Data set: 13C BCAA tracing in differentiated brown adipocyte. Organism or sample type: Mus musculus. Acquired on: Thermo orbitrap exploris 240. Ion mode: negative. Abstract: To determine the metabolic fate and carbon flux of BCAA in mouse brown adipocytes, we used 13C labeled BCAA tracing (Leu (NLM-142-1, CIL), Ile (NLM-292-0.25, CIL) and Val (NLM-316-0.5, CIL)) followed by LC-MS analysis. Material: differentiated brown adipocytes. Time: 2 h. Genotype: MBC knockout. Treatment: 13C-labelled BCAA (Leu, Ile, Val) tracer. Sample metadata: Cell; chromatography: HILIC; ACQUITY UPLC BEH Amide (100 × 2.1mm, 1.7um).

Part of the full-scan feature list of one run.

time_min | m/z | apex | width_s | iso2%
5.66 | 163.0400 | 1.1e5 | 4 | -
5.66 | 265.0444 | 1.1e5 | 3 | -
5.66 | 405.1146 | 1.0e5 | 4 | -
5.66 | 125.8991 | 1.0e5 | 7 | -
5.66 | 293.0687 | 7.7e4 | 4 | -
5.66 | 217.0762 | 7.0e4 | 3 | -
5.66 | 190.0721 | 7.0e4 | 7 | -
5.66 | 136.0404 | 6.9e4 | 10 | -
5.66 | 384.1520 | 6.5e4 | 3 | -
5.66 | 166.9837 | 6.2e4 | 15 | -
5.67 | 196.0615 | 6.2e5 | 8 | -
5.67 | 75.0362 | 5.0e5 | 9 | -
5.67 | 193.0717 | 3.4e5 | 7 | -
5.67 | 119.0261 | 3.2e5 | 10 | -
5.67 | 344.0721 | 2.7e5 | 5 | -
5.67 | 376.1245 | 2.4e5 | 6 | -
5.67 | 437.1233 | 2.0e5 | 4 | -
5.67 | 463.0930 | 1.9e5 | 6 | -
5.67 | 171.0775 | 1.9e5 | 4 | -
5.67 | 420.0588 | 1.7e5 | 5 | -
5.67 | 203.0742 | 1.6e5 | 16 | -
5.67 | 258.9823 | 1.6e5 | 16 | -
5.67 | 219.0655 | 1.1e5 | 3 | -
5.67 | 321.1305 | 1.1e5 | 10 | -
5.67 | 375.1405 | 1.1e5 | 3 | -
5.67 | 284.0517 | 1.0e5 | 4 | -
5.67 | 383.1420 | 1.0e5 | 5 | -
5.67 | 322.0783 | 8.6e4 | 6 | -
5.67 | 300.0257 | 7.6e4 | 4 | -
5.67 | 427.1261 | 7.2e4 | 15 | -
5.67 | 404.0807 | 7.1e4 | 4 | -
5.67 | 201.0881 | 6.8e4 | 8 | -
5.69 | 76.0395 | 4.6e5 | 8 | -
5.69 | 373.1346 | 3.0e5 | 6 | -
5.69 | 215.0274 | 2.0e5 | 9 | -
5.69 | 211.0393 | 1.4e5 | 3 | -
5.69 | 210.0384 | 1.3e5 | 3 | -
5.69 | 199.0378 | 1.0e5 | 9 | -
5.69 | 426.0756 | 7.2e4 | 3 | -
5.69 | 145.0143 | 6.4e4 | 13 | -
5.70 | 483.1731 | 2.7e5 | 5 | -
5.70 | 259.1200 | 2.6e5 | 4 | -
5.70 | 243.0490 | 1.2e5 | 9 | -
5.70 | 303.1100 | 8.6e4 | 5 | -
5.71 | 469.1245 | 7.0e5 | 5 | -
5.71 | 72.9931 | 6.9e5 | 6 | -
5.71 | 371.0637 | 2.9e5 | 6 | -
5.71 | 214.0293 | 2.0e5 | 5 | -
5.71 | 311.0434 | 1.4e5 | 6 | -
5.71 | 242.0599 | 1.2e5 | 7 | -
5.71 | 416.0218 | 1.2e5 | 169 | -
5.71 | 203.0866 | 1.1e5 | 4 | -
5.71 | 393.0456 | 8.7e4 | 4 | -
5.71 | 126.0561 | 7.9e4 | 15 | -
5.71 | 314.9803 | 7.2e4 | 10 | -
5.73 | 282.0832 | 8.0e5 | 4 | -
5.73 | 73.0295 | 5.3e5 | 14 | -
5.73 | 171.0663 | 4.9e5 | 4 | -
5.73 | 102.0197 | 3.3e5 | 5 | -
5.73 | 337.0545 | 2.9e5 | 7 | -
5.73 | 298.1145 | 2.1e5 | 7 | -
5.73 | 205.0525 | 1.9e5 | 12 | -
5.73 | 246.0496 | 1.5e5 | 4 | -
5.73 | 180.0777 | 1.4e5 | 5 | -
5.73 | 184.0285 | 1.4e5 | 9 | -
5.73 | 227.0674 | 1.3e5 | 14 | -
5.73 | 279.0893 | 1.2e5 | 6 | -
5.73 | 260.9803 | 1.2e5 | 16 | -
5.73 | 328.0529 | 1.1e5 | 4 | -
5.73 | 133.0143 | 1.0e5 | 16 | -
5.73 | 163.0248 | 9.6e4 | 10 | -
5.73 | 263.0126 | 9.2e4 | 12 | -
5.73 | 419.0571 | 8.9e4 | 8 | -
5.73 | 253.0929 | 7.9e4 | 7 | -
5.73 | 551.1278 | 7.7e4 | 6 | -
5.73 | 271.0225 | 7.1e4 | 5 | -
5.73 | 135.0452 | 7.1e4 | 16 | -
5.73 | 365.0313 | 7.1e4 | 13 | -
5.73 | 299.0985 | 7.0e4 | 5 | -
5.74 | 301.0566 | 8.7e5 | 4 | -
5.74 | 225.0617 | 6.3e5 | 5 | -
5.74 | 223.0200 | 5.5e5 | 10 | -
5.74 | 155.0115 | 5.5e5 | 5 | -
5.74 | 85.0295 | 5.3e5 | 9 | -
5.74 | 125.0244 | 3.7e5 | 6 | -
5.74 | 95.0138 | 3.6e5 | 7 | -
5.74 | 481.1199 | 3.2e5 | 4 | -
5.74 | 269.0879 | 2.9e5 | 12 | -
5.74 | 222.0620 | 2.6e5 | 13 | -
5.74 | 83.0138 | 2.1e5 | 6 | -
5.74 | 196.0016 | 2.0e5 | 6 | -
5.74 | 381.0091 | 2.0e5 | 12 | -
5.74 | 177.0404 | 2.0e5 | 16 | -
5.74 | 191.0198 | 1.8e5 | 14 | -
5.74 | 153.0670 | 1.7e5 | 10 | -
5.74 | 335.0750 | 1.6e5 | 3 | -
5.74 | 268.0676 | 1.6e5 | 8 | -
5.74 | 370.0810 | 1.4e5 | 10 | -
5.74 | 403.0707 | 1.3e5 | 8 | -
5.74 | 99.0087 | 1.2e5 | 6 | -
5.74 | 242.0587 | 1.1e5 | 14 | -
5.74 | 328.0708 | 9.8e4 | 4 | -
5.74 | 401.0751 | 9.1e4 | 5 | -
5.74 | 195.0510 | 9.0e4 | 10 | -
5.74 | 425.1409 | 9.0e4 | 5 | -
5.74 | 97.0295 | 9.0e4 | 10 | -
5.74 | 202.9874 | 8.9e4 | 8 | -
5.74 | 330.0403 | 8.1e4 | 8 | -
5.74 | 99.0451 | 8.1e4 | 4 | -
5.74 | 276.0661 | 8.0e4 | 12 | -
5.74 | 343.0616 | 7.0e4 | 6 | -
5.74 | 242.0783 | 6.8e4 | 19 | -
5.74 | 344.1345 | 6.8e4 | 8 | -
5.74 | 135.9451 | 6.2e4 | 10 | -
5.76 | 72.9931 | 9.1e5 | 4 | -
5.76 | 546.1725 | 6.8e5 | 8 | -
5.76 | 299.0063 | 6.7e5 | 8 | -
5.76 | 321.0805 | 5.6e5 | 9 | 13
5.76 | 245.0779 | 5.1e5 | 10 | -
5.76 | 333.1306 | 3.7e5 | 14 | -
5.76 | 261.0593 | 3.5e5 | 8 | -
5.76 | 321.0681 | 3.4e5 | 7 | 25
5.76 | 271.0672 | 3.4e5 | 7 | -
5.76 | 470.1086 | 3.3e5 | 3 | -
5.76 | 283.0292 | 2.9e5 | 10 | 11
5.76 | 305.0232 | 2.6e5 | 8 | -
5.76 | 225.0518 | 2.5e5 | 4 | -
5.76 | 165.0404 | 2.1e5 | 5 | -
5.76 | 290.0454 | 1.8e5 | 3 | -
5.76 | 337.0455 | 1.7e5 | 8 | -
5.76 | 153.0169 | 1.6e5 | 7 | -
5.76 | 173.0567 | 1.4e5 | 3 | -
5.76 | 320.9971 | 1.3e5 | 7 | -
5.76 | 115.0401 | 1.3e5 | 19 | -
5.76 | 261.0469 | 1.2e5 | 7 | -
5.76 | 201.0381 | 1.2e5 | 8 | -
5.76 | 207.0511 | 1.2e5 | 13 | -
5.76 | 118.0510 | 1.1e5 | 9 | -
5.76 | 180.0335 | 1.1e5 | 3 | -
5.76 | 419.0479 | 1.1e5 | 6 | -
5.76 | 127.0013 | 8.9e4 | 15 | -
5.76 | 91.0037 | 8.9e4 | 8 | -
5.76 | 396.9828 | 8.8e4 | 8 | -
5.76 | 242.0437 | 8.7e4 | 4 | -
5.76 | 321.0132 | 7.9e4 | 4 | -
5.76 | 243.0609 | 7.8e4 | 12 | -
5.76 | 277.0331 | 7.8e4 | 10 | -
5.76 | 473.2391 | 7.7e4 | 7 | -
5.76 | 449.1082 | 7.7e4 | 7 | -
5.76 | 296.0989 | 7.1e4 | 5 | -
5.76 | 307.0843 | 7.1e4 | 5 | -
5.76 | 425.0523 | 6.9e4 | 6 | -
5.76 | 229.0031 | 6.8e4 | 6 | -
5.76 | 167.0131 | 6.7e4 | 4 | -
5.76 | 343.0495 | 6.6e4 | 5 | -
5.76 | 258.0555 | 6.5e4 | 15 | -
5.76 | 336.0241 | 6.4e4 | 6 | -
5.77 | 221.0667 | 4.7e5 | 13 | -
5.77 | 342.0825 | 3.1e5 | 4 | -
5.77 | 403.0831 | 1.6e5 | 7 | -
5.77 | 132.0302 | 1.3e5 | 5 | -
5.77 | 159.0775 | 9.1e4 | 4 | -
5.77 | 365.0892 | 7.2e4 | 11 | -
5.77 | 387.0261 | 6.3e4 | 8 | -
5.77 | 195.0177 | 6.3e4 | 4 | -
5.79 | 116.9725 | 1.3e5 | 9 | -
5.80 | 513.1550 | 7.1e4 | 3 | -
5.80 | 320.0292 | 6.5e4 | 3 | -
5.82 | 114.0561 | 8.3e5 | 4 | 8
5.82 | 333.0917 | 2.5e5 | 4 | -
5.83 | 220.0075 | 1.1e5 | 5 | -
5.83 | 112.0153 | 6.3e4 | 46 | -
5.84 | 315.0809 | 2.9e5 | 8 | -
5.84 | 116.0353 | 2.5e5 | 4 | 16
5.84 | 219.9776 | 9.2e4 | 8 | -
5.86 | 146.9660 | 8.6e5 | 7 | -
5.86 | 235.9536 | 1.9e5 | 6 | -
5.86 | 197.0429 | 1.8e5 | 8 | -
5.86 | 194.9059 | 1.7e5 | 7 | -
5.86 | 213.0173 | 1.6e5 | 6 | -
5.86 | 240.0362 | 1.4e5 | 6 | -
5.86 | 174.9924 | 1.3e5 | 14 | -
5.86 | 288.0618 | 1.2e5 | 8 | -
5.86 | 99.0063 | 1.1e5 | 8 | -
5.86 | 278.0006 | 1.0e5 | 6 | -
5.86 | 246.9812 | 7.8e4 | 9 | -
5.87 | 302.0730 | 6.9e5 | 4 | -
5.87 | 275.0541 | 2.0e5 | 4 | -
5.87 | 143.9914 | 1.3e5 | 8 | -
5.89 | 262.9552 | 8.0e4 | 3 | -
5.89 | 277.0510 | 7.8e4 | 4 | -
5.89 | 396.9823 | 7.4e4 | 4 | -
5.89 | 220.9446 | 6.6e4 | 3 | -
5.90 | 172.9579 | 2.1e5 | 8 | -
5.90 | 278.9292 | 1.6e5 | 4 | -
5.90 | 162.9398 | 1.5e5 | 3 | -
5.91 | 252.8925 | 2.3e5 | 3 | -
5.91 | 334.8384 | 2.0e5 | 2 | -
5.93 | 235.1817 | 4.5e5 | 8 | -
5.93 | 207.0636 | 2.9e5 | 3 | -
